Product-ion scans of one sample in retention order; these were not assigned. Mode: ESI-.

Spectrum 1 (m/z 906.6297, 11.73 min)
906.6303 (100), 96.9597 (1), 568.2820 (1)

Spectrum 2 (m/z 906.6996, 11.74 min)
906.7078 (100), 96.9598 (1), 568.2823 (1)

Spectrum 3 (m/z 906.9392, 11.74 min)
906.9348 (100), 96.9598 (3), 568.2817 (1), 540.2871 (1)

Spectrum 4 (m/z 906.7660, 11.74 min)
96.9598 (100), 568.2818 (57)

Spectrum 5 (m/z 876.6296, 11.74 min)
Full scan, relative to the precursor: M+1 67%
876.6276 (100), 876.8173 (1), 876.7820 (1), 876.8506 (1), 876.8808 (1), 877.0190 (1), 876.9202 (1), 876.7492 (1)

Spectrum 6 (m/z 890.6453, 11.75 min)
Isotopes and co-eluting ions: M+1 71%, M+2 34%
890.6432 (100), 890.7658 (2), 889.6304 (1), 891.0529 (1), 890.9791 (1)

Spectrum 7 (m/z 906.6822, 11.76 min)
906.6699 (100), 96.9599 (3), 568.2810 (2)

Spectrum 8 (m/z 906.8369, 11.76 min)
906.8246 (100), 96.9598 (6), 568.2798 (3), 540.2877 (2), 905.0826 (2), 905.2325 (2), 522.2759 (2), 904.9542 (2)

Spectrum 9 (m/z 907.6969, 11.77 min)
96.9597 (100), 568.2826 (38), 540.2864 (27), 906.0445 (26), 906.1433 (20)

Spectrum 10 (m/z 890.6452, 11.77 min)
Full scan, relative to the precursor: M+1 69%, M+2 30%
890.6431 (100), 890.7657 (2), 889.6316 (1), 891.0522 (1)

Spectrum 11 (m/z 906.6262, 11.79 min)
906.6279 (100), 96.9597 (2), 568.2813 (1), 904.7312 (1), 540.2863 (1), 904.2224 (1), 905.0432 (1), 904.4723 (1)

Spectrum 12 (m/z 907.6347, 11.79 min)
907.6349 (100), 96.9596 (3), 568.2807 (1), 540.2869 (1), 905.9898 (1), 906.1182 (1), 905.8826 (1), 522.2749 (1), 906.0491 (1), 905.4565 (1)

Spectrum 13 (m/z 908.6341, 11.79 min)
908.6292 (100), 96.9597 (4), 907.0065 (1), 569.2849 (1), 907.0875 (1)

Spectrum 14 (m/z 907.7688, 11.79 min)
907.7707 (100), 96.9597 (12), 568.2820 (5), 540.2859 (4), 241.0031 (3)

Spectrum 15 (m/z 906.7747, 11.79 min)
906.7727 (100), 96.9597 (4), 568.2830 (2), 905.2295 (2), 540.2868 (1), 904.9668 (1), 904.3097 (1), 522.2777 (1)

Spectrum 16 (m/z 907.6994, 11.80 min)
96.9598 (100), 568.2818 (48), 906.1544 (47), 540.2863 (32), 241.0029 (28)

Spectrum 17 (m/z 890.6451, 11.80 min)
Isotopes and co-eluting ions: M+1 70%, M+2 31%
890.6433 (100), 890.7657 (3), 889.6298 (1), 891.0426 (1), 891.1060 (1)

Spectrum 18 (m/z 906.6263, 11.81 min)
906.6274 (100), 96.9600 (2), 568.2816 (1), 904.8600 (1), 540.2868 (1), 904.4739 (1), 904.2723 (1)

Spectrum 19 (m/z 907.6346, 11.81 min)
907.6349 (100), 96.9597 (4), 568.2827 (2), 540.2864 (1), 522.2758 (1), 241.0026 (1), 906.0588 (1), 905.3364 (1)

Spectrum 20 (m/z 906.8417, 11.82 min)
96.9597 (100), 568.2825 (52), 905.3256 (41), 540.2856 (34), 241.0024 (33), 905.0238 (30), 905.2732 (29)

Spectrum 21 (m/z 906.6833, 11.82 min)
906.6705 (100), 96.9597 (4), 568.2819 (2), 540.2886 (2), 241.0024 (2), 904.5650 (1), 522.2777 (1)

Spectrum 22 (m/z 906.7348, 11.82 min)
906.7366 (100), 96.9597 (4), 568.2811 (2), 905.0683 (2), 522.2770 (1), 241.0029 (1), 540.2866 (1), 905.1069 (1), 904.4220 (1)

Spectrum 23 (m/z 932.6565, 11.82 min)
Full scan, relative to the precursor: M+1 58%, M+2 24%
932.6541 (100), 932.7793 (2), 932.8112 (2), 932.8497 (2), 932.7390 (2), 932.8848 (1), 933.0756 (1), 932.9547 (1), 932.9954 (1), 932.5828 (1)

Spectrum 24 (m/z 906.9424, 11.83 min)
906.9330 (100), 96.9600 (3), 568.2817 (2), 540.2874 (1), 905.2902 (1), 905.3860 (1), 904.4253 (1), 522.2744 (1), 241.0028 (1), 904.8326 (1), 904.2937 (1), 904.8610 (1)

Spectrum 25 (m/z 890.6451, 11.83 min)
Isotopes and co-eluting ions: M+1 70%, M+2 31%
890.6431 (100), 890.7659 (4), 889.6313 (1), 891.0025 (1), 891.1427 (1)

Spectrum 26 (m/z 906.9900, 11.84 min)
906.9887 (100), 96.9598 (7), 568.2817 (3), 905.4713 (2), 905.2212 (2), 241.0028 (2), 905.3317 (2), 540.2867 (2), 905.3970 (2), 522.2762 (2), 904.4061 (2), 905.0156 (2)

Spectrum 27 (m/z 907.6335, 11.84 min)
907.6350 (100), 96.9597 (3), 568.2810 (1), 905.9317 (1), 241.0021 (1), 540.2869 (1), 906.0471 (1), 905.8463 (1), 522.2751 (1)

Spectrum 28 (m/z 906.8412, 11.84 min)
96.9596 (100), 568.2819 (53), 904.8185 (41), 905.2914 (36), 540.2853 (34), 905.2325 (30), 241.0033 (30), 904.6389 (29), 904.5709 (28), 522.2741 (27), 904.5103 (26)

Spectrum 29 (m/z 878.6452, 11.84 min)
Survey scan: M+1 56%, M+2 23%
878.6429 (100), 822.6496 (9), 642.5838 (1)

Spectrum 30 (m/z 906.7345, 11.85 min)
906.7368 (100), 96.9599 (4), 904.5835 (2), 568.2815 (2), 540.2861 (1), 904.9224 (1), 241.0035 (1), 904.7207 (1), 522.2762 (1), 904.4729 (1)

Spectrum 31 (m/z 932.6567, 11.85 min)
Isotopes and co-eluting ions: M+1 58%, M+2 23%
932.6540 (100), 932.8113 (2)

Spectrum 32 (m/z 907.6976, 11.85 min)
96.9597 (100), 568.2823 (40), 905.9984 (32), 241.0022 (31), 540.2868 (30), 905.9291 (27)

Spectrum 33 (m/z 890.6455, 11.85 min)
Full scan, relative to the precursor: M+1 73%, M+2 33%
890.6517 (100), 890.7666 (9), 889.6298 (3), 891.0377 (2), 891.1110 (1), 890.4575 (1)

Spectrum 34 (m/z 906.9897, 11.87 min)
906.9896 (100), 96.9597 (6), 568.2809 (4), 905.2280 (3), 540.2880 (2)

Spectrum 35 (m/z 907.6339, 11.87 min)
907.6356 (100), 96.9597 (4), 568.2819 (1), 905.7837 (1), 241.0028 (1), 540.2860 (1), 905.9532 (1)

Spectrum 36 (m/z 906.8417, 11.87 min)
96.9598 (100), 568.2811 (48), 904.2354 (38), 241.0025 (37), 540.2871 (34), 905.2754 (31)

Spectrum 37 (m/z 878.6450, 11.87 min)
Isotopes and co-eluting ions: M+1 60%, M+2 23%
878.6427 (100), 822.6485 (10), 642.5853 (1)

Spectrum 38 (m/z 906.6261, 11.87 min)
906.6290 (100), 96.9598 (2)

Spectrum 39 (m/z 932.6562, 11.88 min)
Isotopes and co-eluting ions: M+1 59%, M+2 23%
932.6539 (100), 932.8111 (2)

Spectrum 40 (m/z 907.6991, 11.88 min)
96.9597 (100), 568.2821 (39), 906.1400 (38), 241.0029 (32), 540.2871 (30), 905.7208 (24)

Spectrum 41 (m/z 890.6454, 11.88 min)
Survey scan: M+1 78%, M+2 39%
890.6331 (100), 890.7679 (13), 890.8322 (8), 889.6320 (3), 891.0408 (3), 891.1446 (1), 890.4868 (1), 890.4289 (1)

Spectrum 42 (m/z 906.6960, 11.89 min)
906.7052 (100), 96.9598 (2), 568.2834 (1), 905.1537 (1), 241.0036 (1), 904.8251 (1), 905.0749 (1), 540.2858 (1)

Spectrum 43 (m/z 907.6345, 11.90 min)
907.6358 (100), 96.9598 (3), 568.2807 (1), 241.0028 (1), 540.2851 (1), 905.8774 (1), 906.0175 (1), 906.0708 (1)

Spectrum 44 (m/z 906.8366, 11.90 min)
96.9597 (100), 568.2828 (44)

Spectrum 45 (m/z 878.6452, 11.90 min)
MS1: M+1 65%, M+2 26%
878.6430 (100), 822.6503 (10), 642.5850 (1)

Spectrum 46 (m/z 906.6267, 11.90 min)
906.6300 (100), 96.9595 (1)

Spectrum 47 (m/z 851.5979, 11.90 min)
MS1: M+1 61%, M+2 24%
851.5961 (100), 851.7158 (4), 850.5823 (2), 851.9882 (1)

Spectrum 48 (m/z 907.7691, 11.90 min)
96.9597 (100), 568.2813 (36), 241.0026 (35)

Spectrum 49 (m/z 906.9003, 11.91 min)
96.9597 (100), 568.2804 (57), 905.3451 (41)

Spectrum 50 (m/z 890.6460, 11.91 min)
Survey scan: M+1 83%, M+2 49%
890.6618 (100), 890.8272 (28), 890.7261 (15), 891.0445 (3), 891.1107 (3), 889.6303 (2), 890.5295 (1), 890.3066 (1), 890.4002 (1)

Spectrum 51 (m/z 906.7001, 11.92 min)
906.7094 (100), 96.9597 (1), 568.2831 (1)

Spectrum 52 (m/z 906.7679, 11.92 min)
96.9598 (100), 568.2822 (52)

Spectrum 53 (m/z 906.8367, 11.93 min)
906.8326 (100), 96.9598 (4), 568.2814 (2)

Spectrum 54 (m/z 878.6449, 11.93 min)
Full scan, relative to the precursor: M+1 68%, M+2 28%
878.6428 (100), 822.6497 (10), 642.5862 (1)

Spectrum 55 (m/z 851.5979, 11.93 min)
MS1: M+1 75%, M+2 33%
851.6028 (100), 539.2895 (1), 96.9590 (1)

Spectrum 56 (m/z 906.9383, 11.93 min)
906.9330 (100), 96.9597 (3), 568.2808 (2), 540.2858 (1)

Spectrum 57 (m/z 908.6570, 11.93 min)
96.9595 (100)

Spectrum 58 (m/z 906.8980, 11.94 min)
96.9599 (100), 568.2822 (68), 905.2599 (47)

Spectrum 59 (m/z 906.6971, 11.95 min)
96.9597 (100), 568.2821 (62)

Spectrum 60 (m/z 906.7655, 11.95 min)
96.9597 (100), 568.2804 (51)

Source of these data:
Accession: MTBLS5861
